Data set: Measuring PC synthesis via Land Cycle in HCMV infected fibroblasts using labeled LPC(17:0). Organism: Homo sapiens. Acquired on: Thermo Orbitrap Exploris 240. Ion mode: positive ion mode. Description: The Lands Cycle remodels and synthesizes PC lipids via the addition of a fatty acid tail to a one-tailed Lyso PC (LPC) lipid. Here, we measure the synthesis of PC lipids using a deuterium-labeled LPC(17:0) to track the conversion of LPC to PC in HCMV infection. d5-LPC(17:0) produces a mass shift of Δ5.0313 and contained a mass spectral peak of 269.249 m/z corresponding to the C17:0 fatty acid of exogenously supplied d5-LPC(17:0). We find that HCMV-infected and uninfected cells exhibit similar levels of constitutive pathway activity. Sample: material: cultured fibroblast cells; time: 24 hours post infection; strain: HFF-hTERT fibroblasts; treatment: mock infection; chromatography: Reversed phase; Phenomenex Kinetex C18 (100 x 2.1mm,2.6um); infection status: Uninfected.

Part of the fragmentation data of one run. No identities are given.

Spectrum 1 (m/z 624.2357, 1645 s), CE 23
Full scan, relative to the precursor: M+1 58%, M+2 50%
1. 221.085	100
2. 239.095	99
3. 242.100	82
4. 316.846	79
5. 468.467	74
6. 475.703	86

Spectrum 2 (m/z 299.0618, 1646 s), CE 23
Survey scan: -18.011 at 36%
1. 109.888	28
2. 120.142	34
3. 158.150	31
4. 217.883	39
5. 225.128	88
6. 266.824	32
7. 299.062	100

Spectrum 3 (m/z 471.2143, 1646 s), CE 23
1. 170.043	5
2. 237.134	7
3. 243.125	5
4. 337.068	6
5. 405.321	6
6. 471.214	100

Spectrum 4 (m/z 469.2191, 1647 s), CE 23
1. 57.990	10
2. 128.848	8
3. 138.841	8
4. 195.961	8
5. 242.165	8
6. 370.106	8
7. 418.709	10
8. 469.218	100

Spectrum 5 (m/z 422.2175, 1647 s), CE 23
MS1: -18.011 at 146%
1. 61.956	88
2. 69.885	100
3. 108.883	87
4. 245.160	100

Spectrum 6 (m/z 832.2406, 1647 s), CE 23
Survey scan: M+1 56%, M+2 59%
1. 104.106	9
2. 106.141	8
3. 111.129	10
4. 130.164	9
5. 221.085	15
6. 239.095	13
7. 281.053	15
8. 299.062	28
9. 355.070	100
10. 415.037	11
11. 429.089	13
12. 491.916	9
13. 819.409	8

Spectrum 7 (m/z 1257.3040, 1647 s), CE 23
1. 239.150	95
2. 246.226	86
3. 248.746	82
4. 254.041	75
5. 266.733	82
6. 547.940	100
7. 621.007	79
8. 714.685	89
9. 770.575	85
10. 854.870	94

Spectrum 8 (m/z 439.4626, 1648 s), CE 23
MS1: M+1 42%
1. 78.957	89
2. 220.039	100
3. 268.025	92

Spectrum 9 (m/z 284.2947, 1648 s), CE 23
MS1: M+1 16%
1. 284.294	100

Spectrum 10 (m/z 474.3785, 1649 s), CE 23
1. 61.951	91
2. 174.168	94
3. 364.303	100
4. 411.775	88
5. 430.168	89

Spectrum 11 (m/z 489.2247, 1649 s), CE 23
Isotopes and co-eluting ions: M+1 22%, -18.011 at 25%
1. 266.715	2
2. 277.815	2
3. 279.138	2
4. 328.034	2
5. 377.188	9
6. 416.332	3
7. 433.250	12
8. 448.002	2
9. 450.125	2
10. 489.225	100

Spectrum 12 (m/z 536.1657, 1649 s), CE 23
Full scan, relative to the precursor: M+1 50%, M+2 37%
1. 135.920	23
2. 154.092	21
3. 163.061	24
4. 164.037	22
5. 247.115	21
6. 281.052	31
7. 299.061	100
8. 308.799	25
9. 415.036	63
10. 503.105	43

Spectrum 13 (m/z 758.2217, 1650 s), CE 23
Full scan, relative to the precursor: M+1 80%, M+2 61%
1. 91.057	4
2. 149.045	6
3. 167.056	9
4. 184.073	9
5. 221.085	12
6. 225.043	5
7. 239.094	17
8. 281.051	24
9. 295.103	6
10. 299.062	100
11. 311.947	4
12. 341.018	9
13. 355.069	33
14. 359.029	35
15. 415.037	43
16. 429.089	52
17. 475.004	8
18. 503.107	52
19. 758.216	5

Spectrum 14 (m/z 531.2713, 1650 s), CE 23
1. 62.966	8
2. 87.035	7
3. 87.939	7
4. 89.117	6
5. 94.961	7
6. 202.066	13
7. 228.968	7
8. 306.167	8
9. 517.443	8
10. 531.272	100

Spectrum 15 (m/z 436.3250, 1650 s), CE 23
1. 74.082	75
2. 89.228	100
3. 113.165	89
4. 122.901	83
5. 195.588	87
6. 323.663	75

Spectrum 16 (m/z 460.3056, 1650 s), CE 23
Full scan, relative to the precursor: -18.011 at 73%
1. 50.043	100
2. 50.961	78
3. 51.054	79
4. 67.017	82
5. 73.905	83
6. 90.956	86
7. 93.052	85
8. 221.067	87
9. 238.736	78
10. 277.871	79
11. 300.716	80
12. 306.883	82
13. 328.870	80
14. 384.159	98
15. 418.328	84
16. 421.938	90
17. 454.758	72

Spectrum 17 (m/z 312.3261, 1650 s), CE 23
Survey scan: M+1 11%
1. 57.028	2
2. 59.915	2
3. 84.089	2
4. 122.152	2
5. 130.050	2
6. 169.061	2
7. 274.154	2
8. 312.326	100

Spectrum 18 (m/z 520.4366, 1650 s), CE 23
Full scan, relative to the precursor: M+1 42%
1. 74.092	84
2. 75.959	100
3. 193.231	86
4. 372.124	83
5. 393.687	76
6. 475.454	83
7. 479.425	73
8. 517.415	81

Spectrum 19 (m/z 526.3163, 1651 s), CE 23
1. 57.594	100
2. 70.082	98
3. 72.499	93
4. 167.124	96
5. 288.888	99

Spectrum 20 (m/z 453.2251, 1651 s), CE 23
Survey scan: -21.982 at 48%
1. 66.049	7
2. 68.023	8
3. 75.032	8
4. 88.987	8
5. 145.141	7
6. 197.091	8
7. 202.066	16
8. 453.225	100

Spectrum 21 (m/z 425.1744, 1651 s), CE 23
1. 89.055	7
2. 155.143	9
3. 183.781	8
4. 201.151	8
5. 202.066	13
6. 246.977	10
7. 261.276	8
8. 362.317	9
9. 365.970	8
10. 421.832	9
11. 425.175	100

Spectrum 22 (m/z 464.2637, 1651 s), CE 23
1. 78.019	98
2. 130.043	81
3. 143.037	96
4. 179.918	100
5. 194.973	94
6. 332.008	97
7. 338.108	89

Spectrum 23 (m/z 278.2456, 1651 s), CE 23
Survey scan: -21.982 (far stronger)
1. 146.952	12
2. 149.023	100
3. 167.034	26
4. 278.245	58

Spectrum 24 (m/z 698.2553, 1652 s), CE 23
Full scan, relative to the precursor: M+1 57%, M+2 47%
1. 136.133	36
2. 161.969	35
3. 239.096	60
4. 295.102	45
5. 369.121	100
6. 393.936	37
7. 514.734	33
8. 550.128	34
9. 599.498	40

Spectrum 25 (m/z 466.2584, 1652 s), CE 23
1. 54.078	85
2. 81.967	83
3. 148.990	91
4. 159.862	87
5. 215.232	80
6. 257.933	100
7. 357.361	94
8. 410.751	92

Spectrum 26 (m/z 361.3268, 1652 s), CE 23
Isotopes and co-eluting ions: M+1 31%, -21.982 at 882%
1. 70.914	7
2. 88.945	7
3. 165.162	7
4. 345.154	7
5. 361.327	100

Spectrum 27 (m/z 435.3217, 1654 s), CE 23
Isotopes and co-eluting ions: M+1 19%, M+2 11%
1. 62.070	96
2. 101.033	99
3. 135.090	98
4. 163.953	100
5. 183.182	99

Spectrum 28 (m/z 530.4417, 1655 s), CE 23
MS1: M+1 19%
1. 111.944	97
2. 267.703	99
3. 296.751	96
4. 316.012	97
5. 429.783	100
6. 467.362	92

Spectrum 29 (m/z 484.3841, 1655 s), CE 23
1. 65.097	41
2. 76.051	41
3. 102.020	49
4. 200.210	43
5. 204.181	48
6. 261.963	44
7. 296.881	48
8. 353.273	45
9. 467.358	100
10. 474.020	42

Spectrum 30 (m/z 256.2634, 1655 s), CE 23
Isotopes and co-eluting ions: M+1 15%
1. 256.263	100
